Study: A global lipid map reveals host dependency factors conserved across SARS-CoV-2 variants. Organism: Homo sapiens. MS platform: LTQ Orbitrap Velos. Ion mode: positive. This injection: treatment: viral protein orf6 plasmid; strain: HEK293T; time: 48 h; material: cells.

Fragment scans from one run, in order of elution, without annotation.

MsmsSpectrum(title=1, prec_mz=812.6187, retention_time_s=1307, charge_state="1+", moz=[794.5434,769.5118,754.6141,753.5884,752.5696,751.7837,725.6253,714.7825,688.5987,687.6736,671.6206,628.4949,627.5788,605.5893,528.4011,524.4388,207.9423,184.0248], relInt=[14,154,16,61,119,15,34,13,12,10,39,21,40,25,18,26,21,999])

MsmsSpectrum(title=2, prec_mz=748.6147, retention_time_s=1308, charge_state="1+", moz=[186.0238,185.0379,184.0458], relInt=[110,246,999])

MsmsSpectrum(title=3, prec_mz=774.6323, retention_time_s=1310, moz=[731.5276,633.6321,414.3245,186.0722,185.0620,184.0686], relInt=[188,24,11,38,150,999])

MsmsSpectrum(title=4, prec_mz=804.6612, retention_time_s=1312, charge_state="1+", moz=[786.5917,761.6381,746.5742,663.6463,619.6852,605.5882,538.4019,523.3580,415.3303,390.2810,292.2523], relInt=[155,11,28,98,19,12,19,21,540,999,38])

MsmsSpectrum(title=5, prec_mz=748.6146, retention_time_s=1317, moz=[748.6204,186.0786,185.0778,184.1048,184.0742,184.0536], relInt=[34,95,256,13,999,11])

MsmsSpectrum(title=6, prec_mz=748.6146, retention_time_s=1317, moz=[705.5999,704.6636,186.0851,185.0948,184.0785], relInt=[15,19,90,237,999])

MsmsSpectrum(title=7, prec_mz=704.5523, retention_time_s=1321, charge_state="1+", moz=[686.5829,684.6326,563.5415,394.3174,393.3008,392.3062,391.4012,390.3372,366.2530,365.2466,364.2401,341.3056,340.3066,339.2903,313.3129,312.2589,311.2876,268.1585,267.3212,266.2613], relInt=[495,11,734,155,204,136,34,11,555,999,677,203,346,199,19,42,40,10,27,17])

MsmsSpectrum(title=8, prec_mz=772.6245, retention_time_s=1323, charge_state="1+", moz=[631.6506,630.6636,629.4790,185.1470,184.0514], relInt=[107,38,12,22,999])

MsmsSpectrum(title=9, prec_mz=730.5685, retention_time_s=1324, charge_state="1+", moz=[623.6846,448.3174,392.2837,391.2819,390.2800,341.2970,340.2940,339.2909,329.3534,310.3124,294.3085,293.3058,292.3018,285.9150,265.2538,247.2441,184.0738,135.1175,121.1016,109.1016,97.1018,95.0864], relInt=[23,23,116,124,71,581,999,618,24,32,52,111,72,22,22,23,165,42,25,25,29,44])

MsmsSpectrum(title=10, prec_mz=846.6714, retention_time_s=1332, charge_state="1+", moz=[788.6638,787.8582,786.5502,705.6250,684.7776,661.6693,578.4944,184.0564], relInt=[532,39,27,23,19,999,50,189])

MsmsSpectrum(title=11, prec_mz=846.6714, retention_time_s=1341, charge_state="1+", moz=[788.6940,788.0887,786.7043,785.8229,706.2480,705.5989,662.6418,661.6650,184.0740], relInt=[470,107,43,10,14,881,15,999,13])

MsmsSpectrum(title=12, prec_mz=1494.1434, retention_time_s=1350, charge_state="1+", moz=[1458.6616,1449.2819,1352.6962,973.4370,879.4285,776.6564,762.8629,760.8093,748.5470,747.5555,746.5708,607.7339,606.5812,605.6076], relInt=[271,66,245,223,151,73,33,93,402,996,999,321,845,734])

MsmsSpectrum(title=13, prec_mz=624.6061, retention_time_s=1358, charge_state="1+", moz=[607.8960,606.4918,605.6764,588.6379,567.4025,566.5392,565.3832,552.6512,551.8104,548.5115,547.1526,537.7769,397.4106,340.4148,338.3711,330.4063,311.3654,284.3126,283.3189,269.3095,268.3375,177.1015], relInt=[88,133,179,49,60,360,62,118,87,221,49,94,107,162,210,136,190,98,999,126,89,52])

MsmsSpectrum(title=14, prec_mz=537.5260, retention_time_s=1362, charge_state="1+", moz=[520.2213,519.5781,313.2519,297.3448,296.3094,282.2980,281.2331,263.2837,257.3023,239.2800,225.1767,183.1842,179.1484,169.2077,165.1375,155.1405,141.1293,127.1290,125.0838,123.1405,113.1273,99.0966], relInt=[48,71,23,344,19,65,999,281,39,129,237,77,56,178,41,144,176,151,52,95,120,105])

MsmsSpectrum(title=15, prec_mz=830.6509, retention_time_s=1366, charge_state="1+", moz=[830.6523,186.0791,185.0780,184.0743,184.0539], relInt=[999,5,25,160,6])

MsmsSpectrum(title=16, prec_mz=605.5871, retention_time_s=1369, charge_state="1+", moz=[588.5349,570.5849,569.7082,369.3796,346.3347,345.3691,341.3081,300.2783,299.2359,267.1978,265.2873,247.2273], relInt=[817,999,53,11,738,37,126,21,719,12,41,17])

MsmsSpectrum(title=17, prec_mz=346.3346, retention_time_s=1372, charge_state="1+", moz=[328.3939,272.3432,271.3161,197.2030,177.1642,171.2130,151.1868,149.1321,139.1587,136.1719,135.1030,129.1418,124.1065,123.0955,109.1238,107.1153,97.0923,96.0915,93.0736,85.0604,83.0868,82.0862], relInt=[48,999,204,29,29,24,25,140,42,49,245,31,23,65,55,54,105,61,64,36,52,36])

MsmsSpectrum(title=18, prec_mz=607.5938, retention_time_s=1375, moz=[576.8326,562.7151,553.1980,551.3309,531.5172,531.4303,495.2677,439.2059,438.3179,436.6848,432.0487,363.4169,333.2891,324.0313,318.2206,233.0114,213.8439,186.1118,109.1020,103.8483,99.9790,95.0861], relInt=[26,29,25,490,30,22,999,148,27,24,24,28,26,25,27,25,21,22,47,22,24,64])

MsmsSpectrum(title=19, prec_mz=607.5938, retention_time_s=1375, moz=[590.5688,589.6646,588.7784,573.3355,572.5806,571.6933,570.5267,552.2535,551.3116,550.0331,533.5345,515.4764,495.3548,348.3029,347.3215,346.1981,342.3810,301.2544,300.2318,299.2383,266.2925,265.3117], relInt=[603,96,22,17,617,72,36,23,999,42,19,32,115,174,267,142,27,203,233,152,23,32])

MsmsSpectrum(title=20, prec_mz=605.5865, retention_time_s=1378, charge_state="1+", moz=[588.5813,587.6837,586.7090,575.7068,574.5197,570.6078,569.7274,532.6033,346.3656,345.3654,340.4026,300.3643,299.2894,293.3216,282.3216,265.3005,264.3200,137.1528], relInt=[802,336,44,48,23,999,97,13,705,12,23,54,787,21,20,235,184,15])

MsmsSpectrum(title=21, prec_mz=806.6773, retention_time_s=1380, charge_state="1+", moz=[788.6848,787.6609,762.6696,665.6296,538.4291,497.4144,446.4338,422.4692,421.4051,420.3784,418.4266,415.4008,392.9890,392.3450,390.3730,387.4088,386.3375,385.3489,294.3462], relInt=[170,14,12,81,14,16,11,40,78,49,25,598,33,999,10,16,25,14,45])

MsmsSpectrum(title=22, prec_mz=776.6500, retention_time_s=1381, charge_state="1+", moz=[758.6490,734.2943,733.5413,653.6381,652.7263,635.6821,613.6725,483.4113,465.3167,414.2947,186.0806,185.0527,184.0482,163.9798], relInt=[15,12,951,49,11,144,12,44,24,65,39,189,999,10])

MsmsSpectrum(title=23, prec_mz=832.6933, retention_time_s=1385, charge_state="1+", moz=[832.6813,814.6003,789.6114,788.5778,775.5447,774.5411,773.5775,750.7492,731.6616,730.7342,691.7151,691.0989,647.6789,523.4039,507.3311,492.5449,448.4393,447.3843,446.4717,418.2676,415.2334,184.0447], relInt=[999,174,99,92,51,700,279,50,293,102,775,53,237,126,68,81,56,82,60,891,460,54])

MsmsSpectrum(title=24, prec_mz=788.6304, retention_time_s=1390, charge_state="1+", moz=[730.8754,730.0129,728.7992,647.6453,589.5485,392.3062,364.2997,184.0454], relInt=[999,137,17,17,26,39,12,124])

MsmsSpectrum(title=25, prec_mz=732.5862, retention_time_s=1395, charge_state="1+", moz=[714.6428,713.7450,591.6224,422.3843,394.3574,393.3745,392.3613,369.3489,368.3867,367.3372,366.3349,365.3207,364.3114,341.3435,340.3682,339.3495,184.0815], relInt=[139,19,999,11,224,371,228,15,26,11,34,54,46,59,110,73,13])

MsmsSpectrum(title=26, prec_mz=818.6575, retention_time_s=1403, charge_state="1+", moz=[186.0306,185.0185,184.0281], relInt=[29,158,999])

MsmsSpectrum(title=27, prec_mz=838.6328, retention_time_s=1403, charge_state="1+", moz=[838.6323,779.5587,778.6027,777.5986,655.5594,654.6097,653.6064,652.6034,633.5840,614.6169,495.2863,467.2548,265.2536,184.0739,148.9869,146.9824,109.1016,97.1015,95.0859], relInt=[97,232,247,33,548,533,173,47,389,13,19,21,11,29,10,999,12,10,14])

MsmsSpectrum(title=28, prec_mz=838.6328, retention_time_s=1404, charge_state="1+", moz=[779.8179,778.8806,777.8954,655.6403,654.7026,653.7301,633.7316], relInt=[999,869,124,147,25,11,11])

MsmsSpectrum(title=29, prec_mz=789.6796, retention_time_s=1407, moz=[771.8448,770.7444,665.7892,186.1620,185.0942,184.0772], relInt=[145,63,15,55,251,999])

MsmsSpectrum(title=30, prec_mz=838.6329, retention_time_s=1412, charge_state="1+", moz=[838.6365,779.5592,778.6027,777.6084,655.5653,654.6107,653.6075,652.6046,633.5851,497.3012,467.2554,265.2541,184.0744,147.0030,146.9826,109.1018,97.1015,95.0860], relInt=[84,210,93,11,616,225,66,20,420,10,33,16,78,16,999,12,13,17])

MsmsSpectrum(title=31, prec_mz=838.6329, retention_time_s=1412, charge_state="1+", moz=[779.8212,778.6975,777.6613,655.6162], relInt=[999,175,26,116])

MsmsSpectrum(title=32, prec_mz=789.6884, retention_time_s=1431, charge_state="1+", moz=[771.6335,665.6813,648.6309,647.6349,185.0166,184.0480], relInt=[68,30,108,15,29,999])

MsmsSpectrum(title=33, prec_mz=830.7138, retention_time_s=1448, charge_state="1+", moz=[786.5568,186.0787,185.9910,185.0778,184.0981,184.0742,184.0459,167.9804,125.0002], relInt=[13,51,12,165,15,999,13,22,20])

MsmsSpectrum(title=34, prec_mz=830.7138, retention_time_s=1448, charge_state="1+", moz=[812.8627,811.8534,787.6620,786.7842,771.6143,770.8530,707.7016,689.6557,668.7894,470.3683,186.1753,185.0777,184.0537], relInt=[14,13,196,48,14,14,15,19,107,10,33,132,999])

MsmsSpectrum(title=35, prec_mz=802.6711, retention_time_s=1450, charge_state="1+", moz=[802.6645,760.5906,759.5963,619.7542,538.5232,184.0558,167.9838], relInt=[515,13,44,11,17,999,13])

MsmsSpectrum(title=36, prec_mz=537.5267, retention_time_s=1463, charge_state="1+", moz=[520.5577,519.3483,396.4766,297.3323,281.2798,279.7439,263.3145,253.2701,239.2702,225.2630,224.1995,183.2102,179.2212,169.1940,155.1615,141.1306,137.1498,127.1209,125.1178,123.1372,113.1210,111.1180], relInt=[16,34,15,450,999,40,417,28,216,393,20,107,25,240,241,270,34,237,37,130,123,21])

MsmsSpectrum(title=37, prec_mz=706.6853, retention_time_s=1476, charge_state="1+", moz=[690.5601,688.7016,675.7778,652.7775,650.9628,648.3966,646.5253,631.3870,630.7101,618.6054,603.4868,594.7034,580.7180,579.5035,493.7098,449.4990,422.3820,407.4214,357.4076,356.4388,351.2246,184.1663], relInt=[48,393,145,64,134,262,215,62,999,45,74,46,258,210,67,62,60,75,190,240,93,148])

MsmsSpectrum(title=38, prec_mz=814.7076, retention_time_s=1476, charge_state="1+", moz=[631.1252,628.4402,608.2662,346.7151,322.3066,282.2809,266.2770,265.2737,264.2690,261.1714,256.0241,253.2713,192.1569,184.0742,179.1975,132.1426], relInt=[41,40,79,38,39,45,108,246,281,40,34,37,35,999,42,41])

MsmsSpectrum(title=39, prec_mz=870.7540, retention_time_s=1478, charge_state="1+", moz=[814.1102,813.4926,812.7268,812.1017,811.0863,794.6967,650.5357,632.6724,184.0435], relInt=[17,16,256,107,23,999,66,172,133])

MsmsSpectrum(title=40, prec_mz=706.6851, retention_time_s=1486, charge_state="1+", moz=[681.5559,640.4538,580.3713,454.2252,453.2208,357.3602,216.0247,184.0743,131.9083], relInt=[32,36,39,86,56,63,34,999,29])

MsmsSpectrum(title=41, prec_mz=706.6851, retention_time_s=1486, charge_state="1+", moz=[689.5429,688.6028,687.6533,675.7308,674.4789,671.1089,648.5832,646.4163,634.6735,630.7491,623.1501,605.3762,580.4294,579.4218,565.4818,467.4144,453.1515,407.2701,404.3352,356.4062,225.1808,184.0545], relInt=[173,755,190,549,68,70,350,122,102,247,104,102,999,265,137,69,97,61,99,147,67,564])

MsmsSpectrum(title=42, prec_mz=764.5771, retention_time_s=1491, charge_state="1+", moz=[748.7698,747.5233,746.7127,745.6732,732.8023,729.7134,728.6769,727.8618,721.7161,704.8005,703.7488,679.4169,663.5377,640.7856,640.1146,623.5939,510.8008,509.1567,496.6752,426.4075,425.3720,184.0898], relInt=[123,143,999,868,57,49,73,53,48,153,47,49,127,287,61,177,56,68,52,52,157,116])

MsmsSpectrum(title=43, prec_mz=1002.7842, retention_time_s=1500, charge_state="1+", moz=[986.0279,984.8337,983.7501,982.8961,972.7433,959.6495,954.6153,944.7706,920.6711,911.7649,869.6685,860.7158,859.9375,852.7726,834.9518,830.6683,765.6505,748.3486,738.7565,737.4471,720.6061,413.2806], relInt=[75,999,745,36,42,37,46,181,144,90,38,39,42,157,61,36,39,37,56,66,93,35])

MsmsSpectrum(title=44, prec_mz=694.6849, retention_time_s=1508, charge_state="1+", moz=[677.2405,676.5984,659.5681,639.9888,638.3995,636.4839,634.6780,619.9705,618.6727,570.8228,567.6461,554.7438,521.4283,518.8970,505.2345,432.3403,410.3185,382.3352,381.3810,339.3365,336.4020,217.1667], relInt=[204,999,54,70,634,206,126,107,117,169,72,113,75,65,60,79,61,190,58,450,62,59])

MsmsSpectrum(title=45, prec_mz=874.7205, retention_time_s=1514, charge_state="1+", moz=[831.7885,814.6442,690.8701,610.4940,609.5018,608.5235,599.3054,592.3983,506.4012,505.4098,441.3551,186.0536,185.0589,184.0455], relInt=[23,11,12,17,16,12,16,22,91,17,37,46,174,999])

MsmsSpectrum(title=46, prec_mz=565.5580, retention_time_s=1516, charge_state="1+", moz=[547.7150,310.3566,309.3227,307.7804,306.7185,297.2985,291.3235,253.2663,239.2913,225.1507,211.2386,197.2086,183.1469,169.1341,155.0966,151.1044,141.1535,137.1761,127.1253,125.0861,123.1433,113.0445], relInt=[87,38,999,49,25,565,511,575,217,28,109,239,278,303,284,110,273,54,279,42,93,165])

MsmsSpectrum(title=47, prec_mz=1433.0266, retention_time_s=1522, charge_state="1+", moz=[1414.8551,1389.3118,1378.3197,1136.9885,1098.8873,886.5623,885.5565,872.5175,871.6014,868.6173,858.6549,857.5947,854.5553,853.5647,843.6349,840.6704,839.6631,837.7764,832.4897,826.6321,610.7738,576.2302], relInt=[451,283,242,388,407,258,517,643,670,574,999,863,308,200,349,969,289,302,364,393,450,199])

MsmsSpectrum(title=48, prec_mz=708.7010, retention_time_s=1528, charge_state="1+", moz=[695.7227,691.7835,690.6361,676.9103,675.8169,663.6046,651.5923,650.5326,632.5302,630.8953,590.4879,554.6967,359.3389,311.3736,185.0339], relInt=[162,127,492,123,221,56,240,545,999,22,179,101,106,73,38])

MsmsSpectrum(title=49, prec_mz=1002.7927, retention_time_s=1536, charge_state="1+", moz=[984.8889,983.8943,943.9792,943.0358,941.7438,934.9105,920.7837,912.7354,911.7796,870.5975,869.6982,820.0159,766.6545,764.6897,738.6469,720.6306,657.6940,605.8495,504.5408,476.4139,400.3745,399.4659], relInt=[914,999,141,156,135,281,304,100,115,108,122,175,256,103,630,292,152,223,116,130,131,138])

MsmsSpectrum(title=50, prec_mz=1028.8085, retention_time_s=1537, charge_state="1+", moz=[1010.9559,999.1353,986.2075,982.8483,971.2275,969.9758,968.8451,967.8388,964.9767,960.8274,946.9058,888.7729,845.9296,844.9376,794.9636,792.9158,764.6923,746.7725,699.6025,683.9281,522.4773,504.5170], relInt=[84,103,36,31,87,195,433,71,35,37,175,33,163,86,27,55,999,269,29,32,105,363])

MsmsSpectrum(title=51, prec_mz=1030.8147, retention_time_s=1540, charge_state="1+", moz=[1013.8641,1013.0499,1011.8997,987.9316,984.9337,972.7695,970.9343,969.9668,948.7586,889.0211,847.8260,766.7013,765.7957,764.6626,748.5737,577.7502,569.6218,522.3253,506.2937,505.5654,484.3558,441.4464], relInt=[130,349,425,456,263,249,999,471,209,173,173,836,707,203,592,156,303,268,673,256,166,244])

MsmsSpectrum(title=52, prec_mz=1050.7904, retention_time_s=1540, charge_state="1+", moz=[1050.7882,991.7170,867.7239,845.7423,746.5578,709.4627,526.3307,504.3474,467.2549,265.2545,146.9825,135.1176,121.1020,109.1020,107.0861,95.0859,93.9701], relInt=[62,168,999,343,15,15,15,11,55,23,984,11,19,12,10,22,12])

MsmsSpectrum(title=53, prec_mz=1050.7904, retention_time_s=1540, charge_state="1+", moz=[992.5342,991.8636,990.3206,867.8247], relInt=[314,999,22,272])

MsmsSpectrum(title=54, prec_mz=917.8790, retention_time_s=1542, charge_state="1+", moz=[899.9010,618.6485,605.9288,580.6779,338.3703,268.3375], relInt=[176,27,999,19,17,14])

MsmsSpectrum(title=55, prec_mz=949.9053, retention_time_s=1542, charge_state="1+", moz=[949.9073,605.6012,399.3601,338.3071,268.3013,132.0662], relInt=[40,735,999,157,71,20])

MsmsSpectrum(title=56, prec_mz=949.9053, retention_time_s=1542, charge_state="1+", moz=[931.8939,606.3912,605.7309,399.7072,338.4005], relInt=[21,338,805,999,18])

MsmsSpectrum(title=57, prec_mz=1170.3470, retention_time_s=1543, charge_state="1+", moz=[1153.9767,1153.0181,1132.8878,1114.9072,1113.0841,1111.7852,1095.1703,1088.1548,1067.0258,1051.9781,1028.0603,1025.9695,922.4395,906.9332,887.7739,869.8543,859.7805,838.7616,835.7979,659.4366,607.4585,481.3116], relInt=[485,999,293,175,330,289,209,288,252,251,200,254,198,302,269,243,294,275,335,223,179,224])

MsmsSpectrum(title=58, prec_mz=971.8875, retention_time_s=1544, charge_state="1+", moz=[971.8797,955.0847,954.0329,941.0562,940.0792,896.1201,874.1174,841.0377,634.7986,605.7218], relInt=[999,14,32,209,652,27,8,31,17,7])

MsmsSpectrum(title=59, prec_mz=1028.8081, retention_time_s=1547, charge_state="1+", moz=[1010.9863,1010.0864,998.9240,997.0153,995.9128,985.9356,983.0745,969.9138,968.8898,946.8472,946.1989,912.8620,905.9698,888.0636,860.9435,855.0529,845.9111,774.3179,764.6406,746.7705,522.5806,504.4733], relInt=[460,190,593,622,912,191,230,496,404,200,129,255,128,93,120,209,212,157,999,216,94,434])

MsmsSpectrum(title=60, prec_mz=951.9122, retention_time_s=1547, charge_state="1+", moz=[951.9142,851.7285,607.6075,606.6041,605.6009,589.5978,401.3661,400.4384,400.3632,399.3599,340.3141,339.3105,338.3070,270.3078,269.3047,268.3015,184.0744,132.0658], relInt=[81,11,738,708,212,11,370,12,999,773,38,149,150,19,65,87,73,29])

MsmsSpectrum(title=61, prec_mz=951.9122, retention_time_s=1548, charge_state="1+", moz=[933.7625,892.7923,607.6298,606.6543,605.6404,401.3588,400.3684,399.3711,339.3785,269.2462,268.2497], relInt=[40,23,947,999,327,263,677,519,11,26,35])

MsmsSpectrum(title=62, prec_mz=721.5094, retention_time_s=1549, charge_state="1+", moz=[704.7899,703.7436,702.6745,689.7273,685.7022,671.9423,663.7900,662.0082,661.2585,639.0020,636.5031,597.5444,595.4264,580.7130,492.5380,464.4716,437.2848,397.2914,352.4140,345.3244,185.0496,184.1146], relInt=[203,776,477,178,213,176,248,263,154,398,151,244,209,154,221,159,146,332,155,140,252,999])

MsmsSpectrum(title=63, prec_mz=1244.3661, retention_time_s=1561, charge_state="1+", moz=[1231.0369,1228.0673,1227.0648,1225.9819,1207.8990,1187.6702,1177.8192,1176.8037,1141.5470,1095.9620,1094.5398,980.0264,962.6355,950.0289,924.9283,923.8451,922.7277,898.8629,897.8629,896.8291,873.2679,634.6595], relInt=[111,225,999,533,114,107,90,102,101,99,79,113,178,116,589,275,279,173,172,268,122,105])
